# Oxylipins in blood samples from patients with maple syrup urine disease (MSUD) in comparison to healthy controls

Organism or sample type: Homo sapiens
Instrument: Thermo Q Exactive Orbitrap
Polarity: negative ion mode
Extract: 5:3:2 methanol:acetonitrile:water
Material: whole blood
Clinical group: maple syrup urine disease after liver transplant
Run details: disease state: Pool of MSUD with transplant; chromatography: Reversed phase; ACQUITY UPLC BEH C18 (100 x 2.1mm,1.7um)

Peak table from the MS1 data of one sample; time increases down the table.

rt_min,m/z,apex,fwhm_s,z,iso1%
3.87,540.273,1.9e5,6,1,32
3.87,451.170,1.1e5,8,-,-
3.87,327.164,5.9e4,3,-,-
3.88,611.380,1.3e5,3,1,36
3.88,507.156,1.1e5,2,-,-
3.88,389.270,7.4e4,2,-,-
3.89,449.174,4.3e5,8,-,-
3.89,225.149,3.6e5,3,1,13
3.89,241.072,3.5e5,18,-,-
3.89,465.305,3.5e5,42,-,-
3.89,159.975,3.4e5,214,-,-
3.89,241.144,2.0e5,5,-,-
3.89,435.275,8.9e4,2,-,-
3.89,339.254,8.2e4,6,-,-
3.89,187.082,7.9e4,111,-,-
3.89,556.269,7.5e4,3,-,-
3.89,476.278,2.9e5,3,1,28
3.89,347.163,1.6e5,3,-,-
3.89,604.326,1.1e5,3,1,32
3.89,474.263,7.7e4,3,-,-
3.89,475.211,5.9e4,1,-,-
3.90,624.296,8.6e4,3,-,-
3.90,446.292,7.5e4,2,-,-
3.90,697.409,7.5e4,2,-,-
3.90,360.193,6.4e4,1,-,-
3.91,447.198,1.2e5,5,1,27
3.91,347.199,9.9e4,5,-,-
3.91,725.428,7.7e4,4,1,44
3.91,369.183,5.8e4,4,-,-
3.92,518.290,1.3e5,2,1,27
3.92,466.308,1.1e5,17,-,-
3.92,441.181,6.9e4,4,-,-
3.92,193.123,6.2e4,2,-,-
3.92,417.265,5.7e4,2,-,-
3.92,482.295,5.5e4,2,-,-
3.92,371.280,3.6e5,6,1,23
3.92,509.335,1.6e5,2,1,33
3.92,249.149,1.5e5,3,-,-
3.92,357.183,1.1e5,2,2,43
3.92,584.358,1.0e5,3,-,-
3.92,584.261,9.3e4,3,1,29
3.92,621.328,8.6e4,2,1,51
3.93,167.107,3.4e5,3,1,11
3.93,556.325,7.8e4,2,-,-
3.93,401.149,6.4e4,2,-,-
3.93,474.880,5.6e4,3,-,-
3.94,241.181,1.1e5,20,-,-
3.94,337.133,1.1e5,2,-,-
3.94,483.297,2.8e5,3,1,29
3.94,266.104,1.8e5,3,-,-
3.95,271.192,2.6e5,3,1,14
3.95,283.192,1.6e5,3,1,20
3.95,597.194,1.5e5,3,1,32
3.95,484.269,1.2e5,3,-,-
3.95,253.108,8.0e4,3,-,-
3.95,287.202,7.9e4,2,-,-
3.95,575.198,5.9e4,3,1,51
3.96,200.858,7.0e4,21,-,-
3.96,591.177,6.7e4,2,-,-
3.97,480.310,2.1e5,3,-,-
3.97,466.318,9.8e4,2,-,-
3.97,249.186,8.3e4,2,-,-
3.97,650.330,7.9e4,2,-,-
3.97,307.192,7.8e4,8,-,-
3.97,504.274,6.3e4,4,-,-
3.97,468.274,6.2e4,3,-,-
3.97,416.302,2.8e5,2,1,25
3.97,363.254,1.1e5,3,-,-
3.97,277.217,1.1e5,3,-,-
3.97,359.223,7.3e4,11,-,-
3.97,263.129,6.3e4,6,-,-
3.98,227.201,3.0e5,2,1,15
3.98,484.289,9.9e4,2,1,26
3.98,179.143,7.8e4,3,-,-
3.98,144.102,5.6e4,2,-,-
3.99,562.277,2.5e5,3,1,33
3.99,323.223,1.0e5,9,-,-
3.99,389.270,7.4e4,3,-,-
3.99,462.964,7.1e4,3,-,-
3.99,611.252,6.1e4,5,-,-
4.00,310.211,1.3e5,7,-,-
4.00,437.291,9.8e4,2,-,-
4.01,538.279,3.2e5,3,1,27
4.01,325.239,1.3e5,4,-,-
4.01,492.274,5.0e5,3,-,-
4.01,411.203,1.8e5,2,-,-
4.01,225.110,1.3e5,3,-,-
4.01,403.210,1.1e5,8,1,25
4.01,265.166,7.7e4,2,-,-
4.01,169.122,6.6e4,5,-,-
4.01,257.212,6.5e4,6,-,-
4.01,235.134,6.4e4,3,-,-
4.02,479.320,1.7e5,18,1,22
4.02,556.326,1.0e5,2,1,36
4.02,128.009,9.9e4,159,-,-
4.02,536.264,7.1e4,3,-,-
4.02,607.221,6.7e4,5,1,36
4.03,314.078,1.9e5,2,-,-
4.03,313.166,1.5e5,2,-,-
4.03,297.047,1.3e5,3,-,-
